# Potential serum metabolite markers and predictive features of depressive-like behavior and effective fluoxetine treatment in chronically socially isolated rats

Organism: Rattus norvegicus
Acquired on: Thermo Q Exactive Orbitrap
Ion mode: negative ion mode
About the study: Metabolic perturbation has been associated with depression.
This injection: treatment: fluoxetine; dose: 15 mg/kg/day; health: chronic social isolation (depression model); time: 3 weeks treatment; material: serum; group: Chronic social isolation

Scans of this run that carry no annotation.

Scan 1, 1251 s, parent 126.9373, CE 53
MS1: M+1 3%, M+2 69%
62.5120 | 0.166
79.5255 | 0.175
82.9466 | 1.000
101.1740 | 0.176
120.8321 | 0.190

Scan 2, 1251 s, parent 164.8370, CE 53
58.9924 | 0.427
74.0938 | 0.445
92.8803 | 0.467
156.9698 | 0.434
164.8376 | 1.000

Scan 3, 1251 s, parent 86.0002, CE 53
66.0044 | 0.380
68.9268 | 0.517
80.8714 | 0.485
86.0002 | 1.000

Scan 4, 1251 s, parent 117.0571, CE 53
73.0297 | 0.424
91.9750 | 0.438
99.9268 | 1.000
105.0576 | 0.457
117.0569 | 0.391

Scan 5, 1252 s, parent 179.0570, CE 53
63.5097 | 0.788
64.0148 | 0.856
67.2704 | 0.754
74.5252 | 0.707
92.1487 | 0.946
97.5136 | 1.000

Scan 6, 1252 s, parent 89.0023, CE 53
71.0140 | 1.000
87.0094 | 0.667

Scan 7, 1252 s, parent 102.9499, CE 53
52.6767 | 0.174
57.0344 | 0.404
58.8429 | 0.178
59.0137 | 1.000
66.4610 | 0.188
69.3921 | 0.177

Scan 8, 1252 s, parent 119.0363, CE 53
54.9627 | 0.825
57.3871 | 0.877
63.2639 | 0.825
65.6472 | 1.000
66.5958 | 0.956

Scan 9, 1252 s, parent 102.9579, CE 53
57.0343 | 0.376
59.0137 | 1.000
73.0296 | 0.731

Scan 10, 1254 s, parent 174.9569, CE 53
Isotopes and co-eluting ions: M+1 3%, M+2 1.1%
68.1119 | 0.042
90.9723 | 0.453
108.6049 | 0.043
118.9676 | 1.000
146.9625 | 0.813

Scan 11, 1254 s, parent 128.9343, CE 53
52.3261 | 0.500
58.2110 | 0.529
59.0925 | 0.457
62.6979 | 0.462
74.7582 | 0.451
84.9438 | 1.000
86.4840 | 0.507
92.6497 | 0.538
109.6862 | 0.485
121.6533 | 0.583

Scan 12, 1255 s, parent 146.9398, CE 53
61.9883 | 1.000
89.0254 | 0.049
90.9722 | 0.045
118.9679 | 0.036
